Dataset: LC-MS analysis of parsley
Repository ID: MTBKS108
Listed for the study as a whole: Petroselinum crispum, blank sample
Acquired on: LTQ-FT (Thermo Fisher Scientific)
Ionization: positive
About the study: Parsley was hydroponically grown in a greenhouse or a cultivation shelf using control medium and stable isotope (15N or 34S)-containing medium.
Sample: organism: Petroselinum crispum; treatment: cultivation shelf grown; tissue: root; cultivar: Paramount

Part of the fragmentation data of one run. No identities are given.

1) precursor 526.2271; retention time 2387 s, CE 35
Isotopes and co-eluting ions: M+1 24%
- +++ (over 40%): 462.1946,366.3340,415.0510,510.2454,491.1430,519.0351,486.9975,509.4832
- ++ (10 to 40%): 453.2585,414.0270

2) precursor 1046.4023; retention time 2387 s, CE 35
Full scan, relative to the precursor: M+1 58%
- +++ (over 40%): 1028.2560,813.0432,883.3273,884.6273,998.2412
- ++ (10 to 40%): 565.3047,970.9900,857.9312,913.8115,473.3240

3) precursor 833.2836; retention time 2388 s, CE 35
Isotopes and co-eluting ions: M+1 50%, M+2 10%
- +++ (over 40%): 564.1281,815.3096,775.1661,268.0909,358.9171,718.7267,802.8485
- ++ (10 to 40%): 355.2314,798.2864,283.2070

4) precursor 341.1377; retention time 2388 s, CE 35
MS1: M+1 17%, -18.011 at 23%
- +++ (over 40%): 323.2068
- ++ (10 to 40%): 309.1849,136.9948,311.1823,291.0863,160.9859,175.0931
- + (up to 10%): 263.1353,217.1084,187.0246

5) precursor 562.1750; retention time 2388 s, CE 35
- +++ (over 40%): 395.2201,412.9250
- ++ (10 to 40%): 377.0914,345.1092,543.3481
- + (up to 10%): 381.0928,359.1141,363.0299,544.3947,248.9606

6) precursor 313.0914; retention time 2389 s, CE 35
- +++ (over 40%): 150.9699,295.1096
- + (up to 10%): 168.9858

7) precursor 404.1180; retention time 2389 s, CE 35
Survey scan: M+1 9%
- +++ (over 40%): 386.7482
- ++ (10 to 40%): 249.0512,230.9305,350.8530,385.9423
- + (up to 10%): 385.2875,126.9269

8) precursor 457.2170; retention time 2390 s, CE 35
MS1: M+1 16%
- +++ (over 40%): 249.1230
- + (up to 10%): 411.2707,209.1303

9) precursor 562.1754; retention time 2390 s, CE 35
- +++ (over 40%): 395.0726,412.8784
- ++ (10 to 40%): 377.1909,345.0887
- + (up to 10%): 358.9908,544.3347

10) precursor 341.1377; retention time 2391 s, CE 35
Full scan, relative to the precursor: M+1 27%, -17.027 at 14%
- +++ (over 40%): 323.1314
- ++ (10 to 40%): 136.9829,309.2838,311.2255,291.1229,160.9919,175.0046
- + (up to 10%): 217.0427,187.0925,263.1220

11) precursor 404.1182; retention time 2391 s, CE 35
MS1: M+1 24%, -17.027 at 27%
- +++ (over 40%): 248.8377,230.8806
- ++ (10 to 40%): 350.9828
- + (up to 10%): 369.0530,246.9628,230.2592,395.3689,350.2998,357.8757

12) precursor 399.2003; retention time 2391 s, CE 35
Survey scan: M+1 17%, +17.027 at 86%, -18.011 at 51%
- +++ (over 40%): 381.1634,291.2490,334.2874
- ++ (10 to 40%): 389.8528,343.1108,130.0286
- + (up to 10%): 292.2859,324.9826,347.8308,361.2780

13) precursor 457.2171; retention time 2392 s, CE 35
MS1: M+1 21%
- +++ (over 40%): 249.1219
- ++ (10 to 40%): 411.1151

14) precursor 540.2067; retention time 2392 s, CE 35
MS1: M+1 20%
- +++ (over 40%): 372.9736
- ++ (10 to 40%): 522.3395,504.8206,342.8674,378.2787,355.3094,411.3489,503.9471
- + (up to 10%): 393.3158,511.0473

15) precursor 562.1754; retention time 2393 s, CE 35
- +++ (over 40%): 395.0856,412.8163
- ++ (10 to 40%): 377.1202,345.1782
- + (up to 10%): 543.3453

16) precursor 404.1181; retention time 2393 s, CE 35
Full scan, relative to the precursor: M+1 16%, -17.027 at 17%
- +++ (over 40%): 249.0865,231.0319,385.4680,350.8791
- ++ (10 to 40%): 368.7617,126.8442
- + (up to 10%): 265.8714,358.2490,246.9809,144.8663

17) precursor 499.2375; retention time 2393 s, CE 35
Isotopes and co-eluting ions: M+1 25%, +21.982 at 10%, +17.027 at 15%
- +++ (over 40%): 481.3143,412.2908
- ++ (10 to 40%): 490.4823,335.2075,463.2961,453.3075
- + (up to 10%): 462.5240,321.0226,427.1933,367.1094

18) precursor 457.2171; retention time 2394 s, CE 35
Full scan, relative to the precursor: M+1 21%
- +++ (over 40%): 249.1552
- ++ (10 to 40%): 411.1643

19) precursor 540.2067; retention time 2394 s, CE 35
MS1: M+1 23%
- +++ (over 40%): 373.0793,522.1848
- ++ (10 to 40%): 355.2783,504.6503,411.0916,378.3784,521.4016,475.9404,481.5098,531.5209

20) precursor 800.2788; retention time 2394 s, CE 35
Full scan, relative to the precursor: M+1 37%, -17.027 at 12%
- +++ (over 40%): 392.8425,410.8098
- ++ (10 to 40%): 231.0376,374.8933,319.1962,394.0204,440.9575,459.1031,357.2482,248.9233

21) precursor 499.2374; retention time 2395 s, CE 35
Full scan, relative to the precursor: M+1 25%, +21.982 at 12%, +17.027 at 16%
- +++ (over 40%): 481.3627,480.6939,412.3470
- ++ (10 to 40%): 490.4066,463.4507,335.3240,338.7903
- + (up to 10%): 323.0926,337.1982,394.3988

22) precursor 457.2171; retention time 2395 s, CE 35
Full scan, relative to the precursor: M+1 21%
- +++ (over 40%): 249.1586
- ++ (10 to 40%): 250.2072,411.1403
- + (up to 10%): 426.3018

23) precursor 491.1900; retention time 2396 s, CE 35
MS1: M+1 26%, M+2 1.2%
- +++ (over 40%): 163.0371,323.3121,161.0787,473.4163,311.1845,455.3362
- ++ (10 to 40%): 472.7484,341.0260,187.1069,291.2164

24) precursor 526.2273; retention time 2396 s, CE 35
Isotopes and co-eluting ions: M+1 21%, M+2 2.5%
- +++ (over 40%): 491.0002
- ++ (10 to 40%): 490.3547,341.0237,365.2056,508.4093,507.4167
- + (up to 10%): 473.3380,310.8325,313.3516,379.3560

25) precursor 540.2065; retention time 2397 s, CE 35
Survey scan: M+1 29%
- +++ (over 40%): 372.9547,522.3957,504.6129,355.1194
- ++ (10 to 40%): 411.3253,521.3663,393.3348,457.9888,378.3727,495.4846

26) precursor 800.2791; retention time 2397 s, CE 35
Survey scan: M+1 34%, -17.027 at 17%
- +++ (over 40%): 392.8981,410.9337
- ++ (10 to 40%): 319.1487,440.9309,249.1721,230.9517,375.0627,459.2200,374.4007
- + (up to 10%): 357.0390

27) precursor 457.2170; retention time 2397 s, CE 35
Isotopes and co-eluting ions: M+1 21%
- +++ (over 40%): 249.1317
- ++ (10 to 40%): 250.1376,411.1834
- + (up to 10%): 426.3083

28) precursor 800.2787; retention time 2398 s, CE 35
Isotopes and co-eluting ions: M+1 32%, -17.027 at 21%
- +++ (over 40%): 393.1023,410.9869,374.9560,319.1321
- ++ (10 to 40%): 458.9047,392.4601,231.1327,441.1630,357.1192,248.9653

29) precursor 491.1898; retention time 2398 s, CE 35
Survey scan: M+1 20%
- +++ (over 40%): 163.1127,473.3860,323.1631,311.0933,455.4825,341.2086
- ++ (10 to 40%): 161.0901,454.8083,187.0116,482.0705

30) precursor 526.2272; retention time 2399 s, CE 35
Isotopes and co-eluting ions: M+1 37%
- +++ (over 40%): 491.0770
- ++ (10 to 40%): 365.3258,341.1210,507.9047,490.3959,508.5987
- + (up to 10%): 473.2801,460.2529,346.1256,520.2113
